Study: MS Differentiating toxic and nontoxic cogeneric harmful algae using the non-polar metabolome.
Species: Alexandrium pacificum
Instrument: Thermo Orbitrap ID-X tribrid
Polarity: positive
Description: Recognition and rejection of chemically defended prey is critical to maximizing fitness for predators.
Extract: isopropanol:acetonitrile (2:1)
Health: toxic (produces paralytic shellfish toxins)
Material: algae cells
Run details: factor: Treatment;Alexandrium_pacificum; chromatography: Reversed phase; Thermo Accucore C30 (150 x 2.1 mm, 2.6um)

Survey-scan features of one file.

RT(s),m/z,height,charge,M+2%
231,1622.182,2.2e6,1,63
231,1609.185,1.6e6,1,57
231,616.494,6.5e5,-,-
231,173.448,1.9e6,-,-
231,807.083,1.2e6,-,-
231,549.488,8.0e5,-,-
231,200.276,6.1e5,-,-
232,1501.172,1.3e6,1,-
232,1851.278,6.1e5,-,-
232,764.544,1.8e6,-,-
232,396.420,1.2e6,-,-
233,602.478,2.6e6,1,-
233,744.599,2.3e6,1,-
233,173.449,1.8e6,-,-
233,728.567,1.1e6,-,-
233,829.638,8.4e5,-,-
233,1481.069,2.4e6,1,93
233,643.472,1.9e6,1,-
233,928.636,9.5e5,1,-
234,768.578,3.0e6,1,19
234,666.510,5.1e5,-,-
234,1343.940,2.9e6,1,52
234,333.242,1.7e6,1,-
234,726.531,1.6e6,1,-
234,782.593,1.4e6,1,-
234,573.488,7.5e5,-,-
235,699.439,1.2e6,1,-
235,852.677,1.1e6,-,-
235,385.274,9.9e5,-,-
235,622.504,7.6e5,-,-
235,831.667,6.7e5,-,-
235,695.465,6.1e5,-,-
235,776.546,5.3e5,-,-
236,768.562,2.1e6,1,12
236,705.520,1.5e6,-,-
236,726.588,8.5e5,-,-
236,745.502,5.4e5,-,-
236,931.699,5.2e5,1,-
236,588.499,2.0e6,1,-
236,624.499,7.0e5,1,-
237,728.604,7.9e5,1,-
237,635.503,6.3e5,-,-
237,773.518,6.1e5,-,-
237,570.488,5.8e5,-,-
237,765.539,1.0e6,1,-
238,982.646,2.4e6,1,14
238,839.528,1.8e6,1,17
238,383.331,6.6e5,1,-
238,471.404,1.9e6,1,-
238,644.492,1.7e6,1,-
238,488.431,1.6e6,1,-
238,493.386,9.0e5,-,-
238,558.509,8.5e5,1,-
238,661.519,5.1e5,1,-
239,516.462,3.2e6,1,6
239,752.567,3.9e6,1,13
239,895.844,9.5e5,1,26
240,469.484,1.6e6,1,-
240,936.991,1.3e6,1,21
240,714.507,1.0e6,1,-
240,522.597,9.1e5,1,-
240,871.868,7.6e5,1,-
240,624.520,5.7e5,1,-
240,483.500,5.5e5,-,-
240,774.549,5.2e5,1,-
240,447.428,1.9e6,1,-
240,794.578,1.8e6,1,10
240,498.536,1.6e6,1,6
240,815.724,1.4e6,1,15
240,882.615,9.8e5,1,20
241,470.504,3.8e6,1,5
241,659.465,3.5e6,1,9
241,682.541,2.6e6,1,8
241,985.891,1.0e6,1,24
241,1007.873,1.0e6,1,32
241,1061.922,9.2e5,1,41
241,1192.754,8.0e5,1,29
241,860.588,6.8e5,1,-
241,1083.904,5.9e5,1,-
241,649.519,5.4e5,-,-
241,702.508,5.2e5,1,-
242,633.449,2.1e6,1,-
242,561.451,1.4e6,-,-
242,656.525,8.7e5,1,20
242,632.493,8.4e5,1,-
242,543.441,7.0e5,1,-
242,637.483,5.9e5,1,-
242,583.433,4.1e6,1,8
242,633.507,1.6e6,1,16
242,822.586,1.0e6,-,-
242,1143.877,8.6e5,1,31
243,675.534,2.7e6,1,7
243,656.583,1.7e6,1,10
243,744.562,1.6e6,1,-
243,808.651,1.4e6,1,16
243,660.520,1.0e6,1,-
243,606.509,1.0e6,1,-
243,842.651,7.6e5,-,-
243,754.583,5.5e5,1,-
243,908.631,3.3e6,1,11
243,658.508,2.1e6,1,3
243,631.491,1.5e6,-,-
243,760.557,1.2e6,1,-
243,575.503,1.0e6,1,-
243,590.478,5.7e5,-,-
244,852.635,8.1e5,1,27
244,640.494,7.6e5,1,-
244,591.498,5.1e5,-,-
244,839.493,5.9e5,1,-
245,654.567,2.9e6,1,9
245,817.510,2.0e6,1,7
245,1194.818,1.1e6,1,25
245,752.604,1.0e6,1,18
245,604.494,1.4e6,1,11
245,1641.130,7.9e5,1,58
245,1607.077,6.3e5,1,59
245,702.567,5.5e5,1,-
245,1625.107,5.4e5,1,-
246,840.586,8.4e5,-,-
246,834.667,6.4e5,1,-
246,924.692,5.1e5,1,27
247,674.536,2.4e6,1,7
247,609.509,1.8e6,1,-
247,591.498,7.7e5,1,22
247,747.661,6.4e5,1,-
247,710.629,6.4e5,1,-
247,701.550,6.2e5,1,-
247,697.618,5.9e5,-,-
247,626.535,3.5e6,1,8
247,1499.046,1.5e6,1,56
247,669.488,1.0e6,1,-
247,173.449,6.2e5,-,-
247,564.462,5.7e5,1,-
248,687.499,2.9e6,1,15
248,451.462,8.3e5,-,-
248,385.274,7.4e5,1,-
248,794.578,2.9e6,-,-
248,731.536,1.8e6,1,-
248,1395.971,1.1e6,1,62
248,696.614,1.0e6,-,-
248,752.544,9.4e5,1,-
248,359.258,8.8e5,1,-
249,588.499,1.8e6,1,-
249,371.316,1.2e6,1,-
249,725.454,9.3e5,1,-
249,570.488,8.4e5,1,-
249,780.562,8.2e5,1,15
249,392.288,7.3e5,-,-
249,799.533,6.4e5,-,-
249,652.551,5.5e5,1,-
249,692.525,5.4e5,1,-
249,708.556,1.2e6,1,-
250,814.619,4.1e6,1,14
250,436.342,1.1e6,-,-
250,778.547,8.2e5,1,-
250,613.483,6.6e5,1,-
250,1483.067,5.7e5,1,-
250,714.588,1.5e6,1,12
250,790.538,1.1e6,1,12
250,764.523,6.7e5,1,-
250,367.336,5.3e5,1,-
251,800.528,8.3e5,1,-
252,930.645,1.4e6,1,19
252,764.625,1.2e6,1,12
252,958.677,1.1e6,1,23
252,1014.739,9.3e5,1,27
252,425.447,3.0e6,1,6
252,628.494,2.1e6,1,-
252,512.551,1.3e6,1,-
252,1000.724,1.3e6,1,24
253,602.478,1.6e6,1,12
253,526.567,8.8e5,1,-
253,633.449,7.2e5,1,-
253,780.596,5.7e5,1,-
253,766.583,8.6e5,1,15
254,635.465,2.0e6,1,10
254,764.544,8.2e5,1,-
254,664.551,5.1e5,1,-
254,576.499,1.6e6,1,5
254,636.520,1.1e6,1,7
254,658.541,1.1e6,-,-
255,558.488,6.4e5,1,-
255,790.640,7.3e5,1,-
256,609.449,2.5e6,1,11
256,625.551,1.2e6,1,13
256,663.499,3.1e6,1,14
256,1271.940,1.3e6,1,42
256,802.619,1.2e6,1,-
256,645.488,1.0e6,1,14
257,775.533,3.8e6,1,11
257,1347.971,2.3e6,1,44
257,707.536,2.1e6,1,-
257,335.258,1.8e6,1,-
257,784.630,1.3e6,1,13
257,701.454,1.2e6,1,11
257,587.467,8.6e5,-,-
257,798.609,7.4e5,1,-
257,750.603,5.1e5,1,26
258,632.525,1.2e6,-,-
258,690.507,3.2e6,1,10
259,970.682,3.1e6,1,21
259,768.635,2.4e6,1,12
259,975.638,6.8e5,1,-
259,924.692,5.3e5,1,-
259,651.567,3.1e6,1,-
259,1214.823,9.0e5,1,42
260,694.505,9.5e5,-,-
260,668.619,5.1e5,1,-
260,602.514,8.2e5,1,-
260,716.523,6.3e5,1,-
261,829.639,8.5e5,-,-
261,633.526,7.2e5,1,-
261,589.469,6.0e5,-,-
261,720.599,5.9e5,-,-
261,675.571,9.7e5,1,-
261,562.483,5.1e5,-,-
262,1402.056,7.7e5,1,43
262,173.449,5.3e5,-,-
263,677.583,2.3e6,1,10
263,588.466,1.8e6,-,-
263,708.520,9.0e5,1,-
263,718.541,7.5e5,1,-
263,636.556,5.8e5,1,-
263,757.552,4.2e6,1,-
263,385.274,3.9e6,1,4
263,706.541,2.5e6,1,-
263,695.504,1.9e6,1,-
263,800.619,1.3e6,-,-
263,828.577,6.6e5,1,-
263,803.484,6.4e5,1,-
263,534.452,5.5e5,-,-
264,1448.003,3.6e6,1,55
264,751.470,1.9e6,1,-
264,1443.048,1.5e6,1,50
264,715.566,1.2e6,1,-
264,935.553,8.1e5,1,-
264,894.682,3.4e6,1,20
264,814.635,9.3e5,1,-
264,762.573,7.5e5,1,-
264,698.539,5.7e5,1,-
265,173.448,8.2e5,-,-
265,696.507,8.0e5,1,-
265,842.651,7.7e5,-,-
265,801.623,5.6e5,-,-
265,745.558,5.5e5,-,-
265,932.661,4.0e6,1,20
265,563.467,2.2e6,1,-
265,614.481,2.2e6,1,-
265,1297.956,1.4e6,1,43
265,1016.755,1.1e6,1,-
265,592.650,1.0e6,1,-
265,635.572,9.7e5,1,-
265,701.586,8.6e5,1,-
265,691.635,8.6e5,-,-
265,659.539,6.3e5,-,-
265,609.528,6.3e5,-,-
266,1002.739,1.9e6,1,35
266,545.456,1.5e6,1,-
266,677.619,1.2e6,1,-
266,1303.021,1.2e6,1,54
266,960.692,1.0e6,1,-
266,965.600,6.4e5,1,-
266,664.588,6.3e5,-,-
266,746.614,5.3e5,-,-
266,605.525,1.5e6,1,-
266,1325.003,1.4e6,1,39
267,608.525,1.2e6,-,-
267,540.535,5.9e5,1,-
268,1147.909,1.7e6,1,31
268,1180.021,1.6e6,1,31
268,594.509,8.2e5,1,-
268,627.507,7.0e5,1,-
268,1072.699,5.1e5,1,-
268,766.559,3.4e6,1,10
268,771.573,1.3e6,1,-
268,369.352,1.2e6,1,-
268,733.645,1.2e6,1,-
268,1174.956,1.1e6,1,33
268,679.562,5.2e5,1,-
269,800.604,4.1e6,1,12
269,825.549,2.6e6,1,15
269,603.535,1.4e6,1,13
269,566.478,8.9e5,1,-
269,1202.003,7.8e5,1,35
269,626.536,6.8e5,-,-
269,1098.714,5.7e5,-,-
269,680.525,2.9e6,1,11
269,846.609,1.3e6,1,22
269,775.549,1.1e6,1,-
269,685.480,7.5e5,1,-
269,851.564,7.1e5,1,-
269,289.216,6.5e5,-,-
269,662.535,6.2e5,-,-
270,661.480,2.6e6,1,12
270,606.509,1.6e6,1,-
270,592.494,1.3e6,1,11
270,797.531,1.2e6,1,-
270,694.541,9.4e5,1,-
270,611.465,8.1e5,1,-
270,597.449,7.6e5,1,-
270,1197.924,5.4e5,1,38
270,668.525,1.5e6,1,15
270,922.677,7.5e5,1,-
271,1224.972,1.1e6,1,35
271,640.530,1.1e6,1,-
271,616.494,8.1e5,-,-
271,617.497,5.5e5,-,-
271,1221.924,2.5e6,1,33
271,642.509,9.1e5,1,-
271,1242.985,6.2e5,1,-
271,313.274,5.1e5,-,-
272,850.617,1.8e6,1,21
272,687.496,7.8e5,1,-
272,569.456,7.3e5,1,-
272,651.439,2.2e6,1,12
272,631.540,1.8e6,1,15
272,587.467,7.3e5,1,-
273,750.585,2.8e6,1,13
273,1363.060,1.3e6,1,39
273,311.237,7.3e5,-,-
273,676.572,5.9e5,-,-
274,595.472,3.9e6,1,12
274,725.518,8.2e5,1,-
274,848.588,7.8e5,1,-
274,790.559,6.1e5,1,-
274,676.599,5.2e5,-,-
275,424.451,1.4e6,1,-
275,972.692,8.3e5,1,-
275,1000.724,5.1e5,1,-
275,756.598,1.1e6,1,-
275,653.523,5.9e5,-,-
276,610.184,1.3e6,1,23
276,774.609,8.5e5,1,-
277,754.619,3.1e6,1,11
277,644.525,6.6e5,1,8
278,661.480,1.4e6,1,10
278,684.556,9.6e5,1,-
278,1129.685,7.7e5,1,33
278,780.635,7.7e5,-,-
279,784.588,8.5e5,1,-
279,756.556,3.5e6,1,16
279,806.614,1.5e6,1,14
279,761.512,7.3e5,1,18
280,632.525,2.6e6,1,9
280,759.567,5.6e5,1,-
280,1028.755,9.7e5,1,26
280,1004.755,6.1e5,1,28
281,478.389,1.3e6,-,-
281,450.467,5.9e5,1,-
281,1042.771,5.3e5,1,26
281,436.342,1.3e6,-,-
281,986.708,6.8e5,1,-
281,934.677,6.5e5,1,-
281,704.523,6.4e5,-,-
281,637.480,6.3e5,1,9
282,550.629,2.1e6,1,10
282,707.703,1.3e6,1,14
282,649.588,5.2e5,1,-
282,586.519,3.7e6,1,8
282,626.512,2.3e6,1,7
282,958.677,9.6e5,1,20
283,1047.877,3.5e6,1,21
284,1054.653,3.3e6,1,25
284,530.478,7.6e5,1,-
284,749.677,2.6e6,1,15
284,602.481,1.1e6,1,-
284,814.619,5.2e5,1,-
285,987.904,8.5e5,1,21
285,780.575,1.7e6,1,11
285,647.539,7.3e5,1,-
285,689.586,6.1e5,1,-
286,475.460,1.9e6,1,-
286,1123.909,7.2e5,1,39
286,843.755,1.6e6,1,18
286,497.515,1.4e6,1,-
286,1156.839,7.3e5,1,44
286,511.531,5.5e5,1,-
287,880.666,4.0e6,1,19
287,710.572,3.5e6,1,10
287,498.536,3.3e6,1,6
287,526.567,1.5e6,1,-
287,772.594,1.3e6,1,14
287,993.053,1.2e6,1,19
287,1117.985,8.7e5,1,34
287,703.470,5.5e5,-,-
287,806.591,3.5e6,1,11
287,688.551,2.2e6,1,10
287,1041.953,1.1e6,1,28
287,1063.935,8.8e5,1,23
287,693.507,8.6e5,1,-
287,786.601,6.1e5,-,-
288,1199.940,1.4e6,1,29
288,589.483,1.3e6,1,10
288,1275.971,8.4e5,1,48
288,716.583,7.6e5,1,-
288,571.472,6.7e5,1,-
288,665.514,6.6e5,1,12
289,634.541,1.2e6,1,-
289,618.509,6.0e5,1,-
289,1115.924,4.1e6,1,28
